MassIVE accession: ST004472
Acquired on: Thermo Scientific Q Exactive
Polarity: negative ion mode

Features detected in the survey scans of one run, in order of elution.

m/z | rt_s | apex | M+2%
103.040 | 812 | 3.3e5 | -
230.039 | 812 | 2.4e5 | -
85.029 | 812 | 1.8e5 | -
347.103 | 812 | 1.7e5 | -
302.124 | 812 | 1.6e5 | -
275.113 | 812 | 1.4e5 | -
231.098 | 812 | 1.4e5 | -
324.050 | 812 | 1.3e5 | -
259.057 | 812 | 1.3e5 | -
189.088 | 812 | 1.3e5 | -
87.009 | 814 | 8.3e5 | -
313.113 | 814 | 5.6e5 | -
227.065 | 814 | 5.3e5 | -
250.992 | 814 | 5.3e5 | -
145.005 | 814 | 4.5e5 | -
290.124 | 814 | 2.8e5 | -
74.004 | 814 | 2.6e5 | -
231.062 | 814 | 2.6e5 | -
208.057 | 814 | 2.3e5 | -
165.947 | 814 | 2.1e5 | -
251.003 | 814 | 2.0e5 | -
130.998 | 814 | 1.9e5 | -
165.040 | 814 | 1.8e5 | -
167.043 | 814 | 1.5e5 | -
94.972 | 814 | 1.4e5 | -
146.972 | 814 | 1.3e5 | -
156.030 | 814 | 1.3e5 | -
156.027 | 814 | 1.3e5 | -
181.038 | 814 | 1.1e5 | -
367.056 | 815 | 9.0e5 | -
92.975 | 815 | 4.0e5 | -
75.028 | 815 | 3.2e5 | -
177.040 | 815 | 3.0e5 | -
291.131 | 815 | 3.0e5 | -
471.082 | 815 | 2.3e5 | -
101.072 | 815 | 2.2e5 | -
191.019 | 815 | 2.2e5 | -
135.030 | 815 | 1.9e5 | -
258.073 | 815 | 1.8e5 | -
286.050 | 815 | 1.7e5 | -
205.071 | 815 | 1.6e5 | -
260.071 | 815 | 1.6e5 | -
160.025 | 815 | 1.5e5 | -
116.035 | 815 | 1.5e5 | -
191.056 | 815 | 1.2e5 | -
145.117 | 817 | 5.6e5 | -
262.093 | 817 | 3.7e5 | -
74.045 | 817 | 2.6e5 | -
166.082 | 817 | 2.4e5 | -
229.011 | 817 | 2.2e5 | -
125.035 | 817 | 2.0e5 | -
249.055 | 817 | 2.0e5 | -
555.978 | 817 | 1.8e5 | -
314.097 | 817 | 1.6e5 | -
107.025 | 817 | 1.2e5 | -
261.073 | 817 | 1.1e5 | -
236.988 | 819 | 9.1e5 | -
394.135 | 819 | 4.5e5 | -
279.034 | 819 | 3.5e5 | -
235.991 | 819 | 2.4e5 | -
382.100 | 819 | 2.3e5 | -
438.082 | 819 | 2.3e5 | -
808.117 | 819 | 2.3e5 | -
260.058 | 819 | 1.7e5 | -
314.966 | 819 | 1.3e5 | -
386.033 | 821 | 7.0e5 | -
635.143 | 821 | 4.0e5 | -
267.072 | 821 | 2.9e5 | -
228.049 | 821 | 2.0e5 | -
335.042 | 821 | 2.0e5 | -
611.144 | 821 | 2.0e5 | -
254.078 | 821 | 1.8e5 | -
254.991 | 821 | 1.6e5 | -
383.114 | 821 | 1.4e5 | -
475.112 | 821 | 1.4e5 | -
106.039 | 821 | 1.2e5 | -
104.000 | 821 | 1.1e5 | -
131.046 | 821 | 1.1e5 | -
246.042 | 822 | 9.2e5 | -
308.992 | 822 | 7.1e5 | -
98.025 | 822 | 6.3e5 | -
305.910 | 822 | 6.1e5 | -
168.027 | 822 | 4.3e5 | -
288.066 | 822 | 3.6e5 | -
147.043 | 822 | 3.5e5 | -
245.046 | 822 | 3.1e5 | -
337.058 | 822 | 2.5e5 | -
104.069 | 822 | 2.4e5 | -
293.099 | 822 | 1.8e5 | -
315.081 | 822 | 1.8e5 | -
280.013 | 822 | 1.7e5 | -
289.177 | 822 | 1.4e5 | -
228.036 | 822 | 1.3e5 | -
275.022 | 824 | 7.5e5 | -
154.062 | 824 | 6.4e5 | -
72.993 | 824 | 6.1e5 | -
403.148 | 824 | 5.9e5 | -
521.132 | 824 | 3.4e5 | -
274.025 | 824 | 1.7e5 | -
129.067 | 824 | 1.5e5 | -
